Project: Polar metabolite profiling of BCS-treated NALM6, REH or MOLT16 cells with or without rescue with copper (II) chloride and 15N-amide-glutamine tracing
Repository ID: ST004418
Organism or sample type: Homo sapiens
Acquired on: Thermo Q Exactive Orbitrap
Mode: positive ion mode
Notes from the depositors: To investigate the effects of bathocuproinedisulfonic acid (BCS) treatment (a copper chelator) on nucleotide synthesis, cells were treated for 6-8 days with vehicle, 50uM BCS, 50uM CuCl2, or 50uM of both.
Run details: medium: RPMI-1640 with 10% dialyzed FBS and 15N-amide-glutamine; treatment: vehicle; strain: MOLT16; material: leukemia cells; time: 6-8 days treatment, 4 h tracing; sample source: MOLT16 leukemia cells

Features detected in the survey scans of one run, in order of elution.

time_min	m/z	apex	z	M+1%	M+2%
4.28	185.104	2.4e5	-	-	-
4.28	178.098	2.4e5	-	-	-
4.28	181.072	2.4e5	-	-	-
4.28	156.113	2.3e5	-	-	-
4.28	130.061	2.2e5	-	-	-
4.28	189.114	2.1e5	-	-	-
4.28	236.114	2.1e5	-	-	-
4.28	221.103	2.1e5	-	-	-
4.28	233.114	2.1e5	-	-	-
4.28	199.072	1.8e5	-	-	-
4.28	199.119	1.8e5	-	-	-
4.28	169.072	1.8e5	-	-	-
4.28	194.093	1.7e5	-	-	-
4.28	116.082	1.7e5	-	-	-
4.28	180.077	1.6e5	-	-	-
4.28	139.062	1.6e5	-	-	-
4.28	154.061	1.5e5	-	-	-
4.28	214.119	1.4e5	-	-	-
4.28	229.119	1.2e5	-	-	-
4.28	151.062	1.2e5	-	-	-
4.28	147.055	1.1e5	-	-	-
4.28	229.082	1.0e5	-	-	-
4.30	90.547	1.2e5	-	-	-
4.30	187.072	1.1e5	-	-	-
4.30	228.232	1.0e5	-	-	-
4.30	396.960	9.6e4	-	-	-
4.33	218.139	2.0e5	-	-	-
4.33	90.108	1.7e5	-	-	-
4.33	303.070	1.5e5	-	-	-
4.35	127.039	2.0e5	-	-	-
4.35	241.082	1.5e5	-	-	-
4.37	483.043	2.9e5	-	-	-
4.37	124.083	1.8e5	-	-	-
4.37	281.098	1.2e5	-	-	-
4.37	178.073	7.6e4	-	-	-
4.40	721.503	1.0e5	-	-	-
4.40	201.051	1.0e5	-	-	-
4.42	193.109	5.1e5	-	-	-
4.42	124.082	2.6e5	-	-	-
4.42	259.092	2.2e5	-	-	-
4.42	231.135	2.1e5	-	-	-
4.42	241.154	1.7e5	-	-	-
4.42	130.061	1.5e5	-	-	-
4.42	164.101	1.5e5	-	-	-
4.42	108.056	1.3e5	-	-	-
4.42	219.135	1.2e5	-	-	-
4.47	491.983	3.7e5	-	-	-
4.47	286.091	2.0e5	-	-	-
4.47	747.571	1.1e5	-	-	-
4.50	203.055	2.5e5	-	-	-
4.50	128.034	1.5e5	-	-	-
4.52	245.095	2.3e5	-	-	-
4.52	810.053	1.4e5	-	-	-
4.52	313.142	9.6e4	-	-	-
4.52	358.367	7.7e4	-	-	-
4.54	362.079	3.2e5	-	-	-
4.54	158.191	1.5e5	-	-	-
4.54	347.107	1.2e5	-	-	-
4.54	167.034	7.8e4	-	-	-
4.57	219.057	1.0e5	-	-	-
4.57	273.108	7.8e4	-	-	-
4.59	278.086	3.0e5	-	-	-
4.59	392.090	1.3e5	-	-	-
4.59	116.071	1.1e5	-	-	-
4.62	111.080	8.9e4	-	-	-
4.64	199.984	1.8e5	-	-	-
4.64	246.134	1.4e5	-	-	-
4.64	312.114	1.2e5	-	-	-
4.64	173.202	8.3e4	-	-	-
4.64	125.107	8.0e4	-	-	-
4.66	428.951	1.0e5	-	-	-
4.66	198.186	9.7e4	-	-	-
4.69	201.087	9.4e5	-	-	-
4.69	192.087	8.9e5	1	13	-
4.69	230.113	1.2e5	-	-	-
4.69	352.320	8.4e4	-	-	-
4.71	111.081	1.8e5	-	-	-
4.71	158.045	1.4e5	-	-	-
4.71	169.097	1.4e5	-	-	-
4.74	128.107	1.2e5	-	-	-
4.74	492.985	1.1e5	-	-	-
4.76	211.119	2.1e5	-	-	-
4.76	196.108	2.0e5	-	-	-
4.76	576.004	1.9e5	-	-	-
4.76	236.114	1.9e5	-	-	-
4.76	211.054	1.6e5	-	-	-
4.76	244.119	1.3e5	-	-	-
4.76	198.088	1.3e5	-	-	-
4.76	572.084	1.1e5	-	-	-
4.76	90.217	1.0e5	-	-	-
4.79	203.093	1.2e5	-	-	-
4.79	353.116	1.1e5	-	-	-
4.79	174.057	1.1e5	-	-	-
4.79	100.051	9.5e4	-	-	-
4.79	229.199	9.2e4	-	-	-
4.79	289.102	8.4e4	-	-	-
4.79	380.983	8.2e4	-	-	-
4.79	140.034	7.5e4	-	-	-
4.81	121.084	3.4e5	-	-	-
4.81	89.995	3.2e5	-	-	-
4.81	414.042	2.6e5	-	-	-
4.81	438.060	1.8e5	-	-	-
4.81	219.057	8.6e4	-	-	-
4.83	136.087	9.9e5	-	-	-
4.83	73.076	8.4e5	-	-	-
4.83	154.098	8.3e5	-	-	-
4.83	126.066	7.2e5	-	-	-
4.83	152.082	6.5e5	-	-	-
4.83	156.077	6.0e5	-	-	-
4.83	181.109	6.0e5	-	-	-
4.83	155.093	6.0e5	-	-	-
4.83	791.963	5.1e5	-	-	-
4.83	170.093	4.9e5	-	-	-
4.83	193.109	4.7e5	-	-	-
4.83	241.064	4.6e5	-	-	-
4.83	175.098	4.6e5	-	-	-
4.83	222.098	4.5e5	-	-	-
4.83	177.114	4.3e5	1	22	-
4.83	123.067	4.0e5	-	-	-
4.83	164.082	3.8e5	-	-	-
4.83	168.077	3.5e5	-	-	-
4.83	117.066	3.5e5	-	-	-
4.83	134.071	3.4e5	-	-	-
4.83	191.093	3.4e5	-	-	-
4.83	205.108	3.3e5	-	-	-
4.83	194.104	3.2e5	-	-	-
4.83	197.104	3.2e5	-	-	-
4.83	188.093	3.0e5	-	-	-
4.83	195.088	2.8e5	-	-	-
4.83	282.053	2.7e5	-	-	-
4.83	145.097	2.6e5	-	-	-
4.83	158.093	2.4e5	-	-	-
4.83	232.119	2.2e5	-	-	-
4.83	177.077	2.1e5	-	-	-
4.83	221.103	2.1e5	-	-	-
4.83	223.119	2.0e5	-	-	-
4.83	234.134	1.9e5	-	-	-
4.83	207.088	1.8e5	-	-	-
4.83	307.048	1.8e5	-	-	-
4.83	186.088	1.8e5	-	-	-
4.83	173.082	1.7e5	-	-	-
4.83	216.087	1.7e5	-	-	-
4.83	216.124	1.7e5	-	-	-
4.83	336.075	1.6e5	-	-	-
4.83	194.093	1.6e5	-	-	-
4.83	453.016	1.6e5	-	-	-
4.83	180.113	1.5e5	-	-	-
4.83	219.124	1.5e5	-	-	-
4.83	326.090	1.5e5	-	-	-
4.83	248.114	1.5e5	-	-	-
4.83	135.055	1.5e5	-	-	-
4.83	226.017	1.4e5	-	-	-
4.83	214.109	1.3e5	-	-	-
4.83	116.082	1.3e5	-	-	-
4.83	139.062	1.3e5	-	-	-
4.83	259.129	1.3e5	-	-	-
4.83	123.100	1.3e5	-	-	-
4.83	182.104	1.3e5	-	-	-
4.83	222.135	1.2e5	-	-	-
4.83	275.124	1.2e5	-	-	-
4.83	238.130	1.2e5	-	-	-
4.83	230.103	1.1e5	-	-	-
4.83	273.145	1.1e5	-	-	-
4.83	90.547	1.1e5	-	-	-
4.83	414.979	1.1e5	-	-	-
4.83	191.129	1.0e5	-	-	-
4.83	152.108	9.8e4	-	-	-
4.83	229.119	8.8e4	-	-	-
4.86	218.103	2.3e5	-	-	-
4.86	178.098	2.1e5	-	-	-
4.86	189.087	1.8e5	-	-	-
4.86	295.048	1.7e5	-	-	-
4.86	244.081	1.7e5	-	-	-
4.86	424.026	1.5e5	-	-	-
4.86	217.108	1.4e5	-	-	-
4.86	153.042	1.4e5	-	-	-
4.86	518.044	1.3e5	-	-	-
4.86	266.022	1.3e5	-	-	-
4.86	172.072	1.3e5	-	-	-
4.86	141.102	1.1e5	-	-	-
4.86	362.973	1.1e5	-	-	-
4.86	520.059	1.1e5	-	-	-
4.86	604.057	9.8e4	-	-	-
4.88	128.101	8.1e5	-	-	-
4.88	118.065	1.8e5	-	-	-
4.88	273.119	1.2e5	-	-	-
4.88	103.054	1.1e5	-	-	-
4.88	199.144	1.1e5	-	-	-
4.88	251.185	9.0e4	-	-	-
4.88	310.110	8.9e4	-	-	-
4.91	111.081	2.6e5	-	-	-
4.93	187.181	1.2e5	-	-	-
4.93	101.035	9.3e4	-	-	-
4.93	200.056	7.7e4	-	-	-
4.95	168.066	3.5e5	-	-	-
4.95	334.221	1.1e5	-	-	-
4.98	221.121	2.4e5	-	-	-
4.98	179.129	7.6e4	-	-	-
4.98	797.619	7.5e4	-	-	-
5.00	119.082	3.5e5	-	-	-
